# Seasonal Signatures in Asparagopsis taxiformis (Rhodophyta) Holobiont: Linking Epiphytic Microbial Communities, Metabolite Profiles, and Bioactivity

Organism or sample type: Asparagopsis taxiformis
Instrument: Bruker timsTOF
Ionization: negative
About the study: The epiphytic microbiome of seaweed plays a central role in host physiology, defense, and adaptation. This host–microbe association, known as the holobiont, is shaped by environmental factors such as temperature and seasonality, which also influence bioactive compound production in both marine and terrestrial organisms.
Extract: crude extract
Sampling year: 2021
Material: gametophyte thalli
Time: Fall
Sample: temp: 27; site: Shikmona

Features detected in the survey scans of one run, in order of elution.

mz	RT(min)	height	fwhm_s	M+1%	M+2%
646.5146	11.04	1.7e3	37	-	-
525.3104	11.07	3.4e3	118	41	-
457.8602	11.07	2.4e3	10	53	-
760.6192	11.07	2.1e3	72	-	-
179.0380	11.07	1.9e3	16	-	-
873.4553	11.07	1.8e3	18	-	-
171.1025	11.07	1.7e3	25	-	-
657.3347	11.07	1.6e3	23	-	-
294.1797	11.07	1.6e3	20	-	-
688.9489	11.07	1.3e3	11	-	-
141.0170	11.09	3.9e3	26	-	-
529.4619	11.09	3.5e3	58	46	-
343.2675	11.09	3.0e3	104	-	-
101.9338	11.09	2.6e3	29	-	-
871.4638	11.09	2.6e3	28	-	-
115.9207	11.09	2.0e3	46	-	-
792.5936	11.09	1.7e3	12	-	-
131.9445	11.09	1.6e3	24	-	-
196.9099	11.09	1.6e3	12	-	-
124.9913	11.09	1.4e3	13	-	-
359.2616	11.09	1.3e3	19	-	-
236.1053	11.09	1.3e3	14	-	-
410.2650	11.09	1.2e3	17	-	-
711.4219	11.12	3.7e3	9	-	-
487.2685	11.12	3.1e3	78	-	-
723.4545	11.12	3.1e3	118	-	-
486.2728	11.12	2.5e3	67	-	-
198.8400	11.12	2.5e3	54	-	-
214.8352	11.12	2.3e3	37	-	-
721.5459	11.12	2.1e3	34	-	-
779.5726	11.12	1.7e3	42	-	-
909.4305	11.12	1.7e3	7	-	-
688.2664	11.12	1.5e3	6	-	-
815.3706	11.12	1.5e3	10	-	-
689.3292	11.12	1.3e3	16	-	-
688.7540	11.12	1.2e3	15	-	-
811.3717	11.12	1.2e3	9	-	-
182.9887	11.14	4.7e3	158	-	-
659.4294	11.14	3.0e3	6	-	-
799.3545	11.14	2.6e3	29	-	-
770.4884	11.14	2.2e3	44	-	-
813.3703	11.14	2.0e3	35	-	-
787.3308	11.14	1.9e3	12	-	-
801.3533	11.14	1.5e3	15	-	-
154.9474	11.17	3.3e3	42	-	-
588.4033	11.17	3.0e3	13	-	-
759.6171	11.17	2.7e3	81	-	-
127.0014	11.17	2.2e3	70	-	-
232.9251	11.17	2.0e3	20	-	-
912.4967	11.17	1.9e3	27	-	-
364.3220	11.19	4.4e3	6	-	-
299.0446	11.19	3.5e3	107	-	-
699.5239	11.19	3.3e3	8	-	-
789.3260	11.19	2.7e3	29	-	-
791.3242	11.19	2.2e3	23	-	-
629.4907	11.19	2.1e3	30	-	-
469.2280	11.19	1.4e3	19	-	-
753.3487	11.19	1.3e3	14	-	-
688.8154	11.19	1.3e3	9	-	-
639.5201	11.21	3.9e3	31	46	-
436.8557	11.21	2.5e3	6	-	-
797.3555	11.21	1.2e3	12	-	-
481.3319	11.24	3.2e3	6	-	-
332.2879	11.24	2.9e3	56	-	-
384.1736	11.24	2.8e3	6	-	-
361.2578	11.24	1.3e3	27	-	-
185.0610	11.27	4.2e3	10	-	-
405.0368	11.27	2.5e3	11	-	-
292.8927	11.27	2.0e3	17	-	-
476.2761	11.29	4.4e3	11	-	-
496.2822	11.29	3.4e3	9	-	-
556.3013	11.29	2.4e3	9	-	-
519.3252	11.29	2.3e3	13	-	-
391.0207	11.29	2.0e3	8	-	-
626.5715	11.29	1.8e3	15	-	-
666.3024	11.29	1.5e3	6	-	-
327.2728	11.29	1.4e3	9	-	-
662.5495	11.32	2.1e3	18	-	-
878.4691	11.32	2.0e3	26	-	-
880.4661	11.34	1.8e3	21	-	-
827.5886	11.34	1.3e3	6	-	-
817.5592	11.37	2.0e3	27	-	-
437.3184	11.42	3.8e3	6	-	-
720.2964	11.42	2.2e3	11	-	-
607.4569	11.42	1.8e3	19	-	-
674.2876	11.42	1.4e3	6	-	-
461.3633	11.46	3.1e3	7	-	-
973.5651	11.48	4.7e3	9	49	49
983.5945	11.48	3.4e3	8	58	-
374.8606	11.48	2.3e3	11	-	-
316.8895	11.49	3.1e3	17	-	-
695.4277	11.49	2.2e3	8	-	-
602.4556	11.49	2.1e3	9	-	-
239.9116	11.51	4.1e3	18	-	-
221.1546	11.51	1.8e3	41	-	-
937.5898	11.51	1.2e3	5	-	-
290.9037	11.53	1.5e3	9	-	-
379.8506	11.53	1.5e3	6	-	-
131.9444	11.53	1.3e3	5	-	-
841.6041	11.55	1.7e3	26	-	-
581.4342	11.57	4.4e3	16	46	47
234.9207	11.57	2.5e3	36	-	-
256.9226	11.57	2.2e3	30	-	-
818.5896	11.57	1.2e3	7	-	-
447.2348	11.57	1.1e3	9	-	-
440.8144	11.59	2.9e3	21	-	-
383.0090	11.59	1.2e3	7	-	-
319.8847	11.61	4.3e3	20	-	-
411.2569	11.63	4.5e3	16	32	-
321.8807	11.63	3.0e3	16	-	-
284.2603	11.63	2.7e3	21	-	-
156.9433	11.63	2.2e3	32	-	-
460.8208	11.63	1.8e3	14	-	-
491.2301	11.63	1.5e3	11	-	-
163.0962	11.65	3.0e3	10	-	-
493.2263	11.65	2.0e3	11	-	-
119.9244	11.65	1.7e3	8	-	-
522.7836	11.65	1.6e3	8	-	-
527.2078	11.65	1.5e3	19	-	-
124.9666	11.67	3.7e3	11	-	-
442.8105	11.67	2.8e3	16	-	-
524.7790	11.67	2.1e3	11	-	-
402.8492	11.67	1.7e3	6	-	-
323.0428	11.67	1.3e3	8	-	-
243.0694	11.67	1.3e3	12	-	-
174.9539	11.69	2.5e3	23	-	-
303.0361	11.69	2.3e3	20	-	-
413.2529	11.69	2.3e3	20	-	-
555.1876	11.69	2.0e3	7	-	-
121.0296	11.69	1.7e3	11	-	-
323.8760	11.69	1.6e3	10	-	-
181.9406	11.69	1.5e3	9	-	-
553.1929	11.69	1.4e3	6	-	-
260.9142	11.69	1.4e3	10	-	-
123.9692	11.71	4.5e3	12	-	-
305.0318	11.71	4.4e3	13	-	-
324.8727	11.71	3.2e3	10	-	-
386.8349	11.71	2.4e3	9	-	-
201.8931	11.71	2.3e3	12	-	-
268.9285	11.71	2.1e3	5	-	-
404.8450	11.71	2.1e3	7	-	-
160.9346	11.73	3.4e3	20	-	-
302.8708	11.73	2.8e3	13	-	-
387.0007	11.73	2.1e3	7	-	-
360.8399	11.73	1.9e3	10	-	-
511.1821	11.73	1.9e3	12	-	-
182.9369	11.73	1.8e3	11	-	-
438.8183	11.75	2.1e3	19	-	-
299.8787	11.75	2.1e3	17	-	-
301.8745	11.75	1.9e3	15	-	-
165.0194	11.75	1.2e3	10	-	-
418.8109	11.77	2.5e3	13	-	-
258.9184	11.77	1.9e3	23	-	-
380.8474	11.79	3.1e3	23	-	-
416.8145	11.79	3.1e3	10	-	-
179.9448	11.79	2.3e3	15	-	-
436.8211	11.79	2.0e3	11	-	-
420.9724	11.79	1.5e3	10	-	-
237.9160	11.81	4.6e3	11	-	-
132.9004	11.81	2.7e3	23	-	-
137.8918	11.81	2.1e3	17	-	-
525.2112	11.81	1.7e3	17	-	-
356.8490	11.81	1.6e3	13	-	-
316.8894	11.83	2.4e3	11	-	-
254.9267	11.83	1.7e3	6	-	-
198.8971	11.85	4.4e3	19	-	-
134.9732	11.87	1.7e3	12	-	-
188.9056	11.87	1.7e3	37	-	-
274.8800	11.89	3.7e3	15	-	-
354.8551	11.91	3.3e3	20	-	-
248.8952	11.91	1.4e3	14	-	-
238.8854	11.91	1.2e3	6	-	-
118.9517	11.93	3.6e3	25	-	-
116.9725	11.93	2.2e3	26	-	-
304.8585	11.93	1.8e3	10	-	-
180.9270	11.95	2.6e3	31	-	-
392.8549	11.97	3.5e3	28	-	-
469.1793	11.97	1.7e3	8	-	-
288.8881	11.97	1.6e3	12	-	-
130.9517	11.97	1.2e3	9	-	-
286.8907	11.99	4.1e3	21	-	-
473.1779	11.99	2.1e3	7	-	-
472.1790	11.99	1.9e3	10	-	-
120.9488	11.99	1.3e3	10	-	-
237.8712	12.01	3.7e3	17	-	-
239.8714	12.01	2.9e3	14	-	-
475.1787	12.01	2.7e3	11	-	-
429.2138	12.01	1.5e3	7	-	-
234.8724	12.03	4.3e3	15	-	-
158.8929	12.03	1.5e3	12	-	-
238.8699	12.05	4.7e3	18	-	-
458.8267	12.05	2.1e3	45	-	-
508.0557	12.05	1.8e3	23	-	-
196.9032	12.07	4.4e3	84	-	-
162.8935	12.07	3.2e3	19	-	-
242.8729	12.07	2.7e3	19	-	-
156.8949	12.07	2.3e3	16	-	-
159.8936	12.07	2.2e3	24	-	-
161.8941	12.07	1.7e3	6	-	-
236.8705	12.09	2.3e3	18	-	-
